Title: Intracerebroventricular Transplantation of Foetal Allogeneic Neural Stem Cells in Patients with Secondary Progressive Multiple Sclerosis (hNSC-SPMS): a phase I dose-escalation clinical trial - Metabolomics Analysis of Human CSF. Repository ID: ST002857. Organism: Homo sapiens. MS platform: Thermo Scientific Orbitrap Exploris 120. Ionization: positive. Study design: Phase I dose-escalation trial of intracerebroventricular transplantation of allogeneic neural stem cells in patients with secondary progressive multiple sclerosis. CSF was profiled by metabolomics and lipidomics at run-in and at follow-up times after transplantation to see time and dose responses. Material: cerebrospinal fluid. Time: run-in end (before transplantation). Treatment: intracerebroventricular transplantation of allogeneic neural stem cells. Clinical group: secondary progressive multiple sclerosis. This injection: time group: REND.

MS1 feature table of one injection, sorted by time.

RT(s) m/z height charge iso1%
94 341.269 1.0e5 - -
94 303.884 8.6e4 - -
95 176.972 4.1e5 - -
95 151.950 2.2e5 - -
95 266.883 7.2e4 - -
96 125.536 5.1e4 - -
96 167.963 1.5e5 - -
96 113.030 5.5e4 - -
96 283.263 3.1e5 - -
96 149.956 9.2e4 - -
96 122.058 6.9e4 - -
97 441.189 7.7e4 - -
97 251.201 5.6e4 - -
97 184.961 5.3e4 - -
98 90.507 5.1e5 - -
98 129.055 7.5e4 - -
98 112.520 5.2e4 - -
98 125.071 5.1e4 - -
98 119.029 6.9e4 - -
99 276.897 9.8e4 - -
99 263.237 5.9e4 - -
99 153.949 1.6e5 - -
99 159.962 5.3e4 - -
100 204.967 9.0e4 - -
101 103.039 2.2e5 - -
101 275.889 6.4e4 - -
101 119.029 6.4e4 - -
101 215.016 6.0e4 - -
101 130.905 5.1e4 - -
102 126.055 1.2e5 - -
102 101.060 5.8e4 - -
102 112.519 5.3e4 - -
102 186.956 6.8e5 - -
103 194.118 1.2e5 - -
103 102.128 7.1e4 - -
103 98.016 5.3e4 - -
104 247.166 1.2e5 - -
104 344.215 8.4e4 - -
104 252.073 9.0e4 - -
104 144.102 5.2e4 - -
104 271.227 5.4e5 - -
104 101.108 4.7e4 - -
105 166.086 6.5e4 - -
105 232.154 9.1e4 - -
105 156.042 8.6e4 - -
105 112.519 7.8e4 - -
105 174.053 1.5e5 - -
105 173.128 9.3e4 - -
106 217.064 4.2e5 - -
106 217.105 1.5e5 - -
106 174.112 4.7e4 - -
106 247.129 1.3e5 - -
106 155.118 5.8e4 - -
106 189.980 5.5e4 - -
106 634.151 4.5e4 - -
106 123.964 5.7e5 - -
106 136.112 1.1e5 - -
106 173.081 7.0e4 - -
106 239.149 4.3e5 - -
106 261.131 4.1e5 - -
106 176.074 1.9e5 - -
106 146.118 8.1e4 - -
106 126.091 6.0e4 - -
106 243.196 5.2e4 - -
106 80.050 5.1e4 - -
106 100.112 4.8e4 - -
106 169.097 4.8e4 - -
107 159.092 2.0e5 - -
107 172.133 1.6e5 - -
107 146.060 1.6e5 - -
107 111.044 5.9e4 - -
107 150.014 5.1e4 - -
107 119.014 8.1e4 - -
107 169.977 7.0e4 - -
107 193.977 5.2e4 - -
107 257.147 5.2e4 - -
107 145.035 4.9e4 - -
107 143.070 4.7e4 - -
107 195.113 7.3e5 1 10
107 305.157 3.5e5 - -
107 300.202 3.4e5 - -
107 283.175 2.3e5 - -
107 115.076 1.0e5 - -
107 241.967 1.8e5 - -
107 124.012 1.7e5 - -
107 158.096 1.4e5 - -
107 145.027 1.4e5 - -
107 224.000 1.2e5 - -
107 119.029 9.8e4 - -
107 223.016 9.4e4 - -
107 594.158 9.2e4 - -
107 153.067 8.1e4 - -
107 143.528 6.4e4 - -
107 136.539 5.5e4 - -
108 110.060 6.5e5 - -
108 183.099 5.0e5 - -
108 246.170 4.9e5 - -
108 344.228 4.8e5 - -
108 133.017 4.7e5 - -
108 179.030 2.2e5 - -
108 349.183 2.1e5 - -
108 246.032 1.5e5 - -
108 327.201 1.5e5 - -
108 150.128 1.3e5 - -
108 293.022 1.2e5 - -
108 282.993 1.0e5 - -
108 243.964 7.5e4 - -
108 98.016 7.3e4 - -
108 147.977 6.3e4 - -
108 151.063 5.9e4 - -
108 269.248 5.1e4 - -
108 268.998 4.8e4 - -
108 247.144 6.1e5 - -
108 388.254 4.9e5 - -
108 135.102 3.8e5 - -
108 158.118 3.2e5 - -
108 269.126 2.5e5 - -
108 143.107 2.1e5 - -
108 116.524 5.6e4 - -
108 133.975 5.5e4 - -
108 180.099 1.7e5 - -
108 225.110 1.2e5 - -
108 340.285 4.7e4 - -
109 891.379 3.9e5 - -
109 891.779 3.0e5 - -
109 163.034 2.9e5 - -
109 835.047 1.7e5 - -
109 227.125 9.8e4 - -
109 160.097 8.2e4 - -
109 359.946 6.3e4 - -
109 835.793 2.3e5 - -
109 194.118 2.4e5 - -
109 182.081 1.3e5 - -
109 153.091 5.6e4 - -
109 265.118 6.1e5 - -
109 164.143 1.8e5 - -
110 829.822 2.9e5 - -
110 459.257 1.8e5 - -
110 737.731 1.7e5 - -
110 829.948 1.4e5 - -
110 187.096 7.5e4 - -
110 153.127 7.0e4 - -
110 192.066 8.0e5 - -
110 829.571 1.6e5 - -
110 253.141 1.4e5 - -
110 189.149 1.4e5 - -
110 202.048 8.0e5 - -
110 163.039 4.9e5 - -
110 215.125 3.9e5 - -
110 211.130 3.4e5 - -
110 171.138 2.8e5 - -
110 192.976 2.7e5 - -
110 829.697 2.0e5 - -
110 253.216 1.8e5 - -
110 688.504 1.6e5 - -
110 239.175 1.1e5 - -
110 112.519 1.1e5 - -
110 223.094 1.0e5 - -
110 117.530 6.6e4 - -
110 361.222 3.4e5 - -
110 115.075 1.4e5 - -
110 183.102 1.2e5 - -
110 283.188 1.2e5 - -
110 251.125 9.7e4 - -
110 115.039 6.1e4 - -
111 329.160 7.9e5 - -
111 68.993 4.3e5 - -
111 363.238 4.0e5 - -
111 139.075 3.5e5 - -
111 269.172 3.2e5 - -
111 255.156 1.3e5 - -
111 119.029 1.0e5 - -
111 521.136 8.3e4 - -
111 213.076 7.7e4 - -
111 147.031 7.0e4 - -
111 213.142 5.8e5 - -
111 385.220 3.7e5 - -
111 455.037 3.7e5 - -
111 273.097 1.4e5 - -
111 169.086 9.2e4 - -
111 185.081 8.3e4 - -
111 702.214 7.7e4 - -
111 449.294 7.2e4 - -
111 111.519 3.1e5 - -
111 146.060 2.7e5 - -
111 94.045 2.5e5 - -
111 91.505 2.1e5 - -
111 117.960 1.6e5 - -
111 837.965 1.2e5 - -
111 167.999 1.2e5 - -
111 365.194 9.6e4 - -
111 295.115 7.3e4 - -
111 327.253 7.2e4 - -
111 190.979 4.9e5 - -
111 267.195 8.7e4 - -
111 267.120 8.4e4 - -
111 142.961 7.2e4 - -
112 98.014 4.6e5 - -
112 174.953 1.9e5 - -
112 257.168 1.8e5 - -
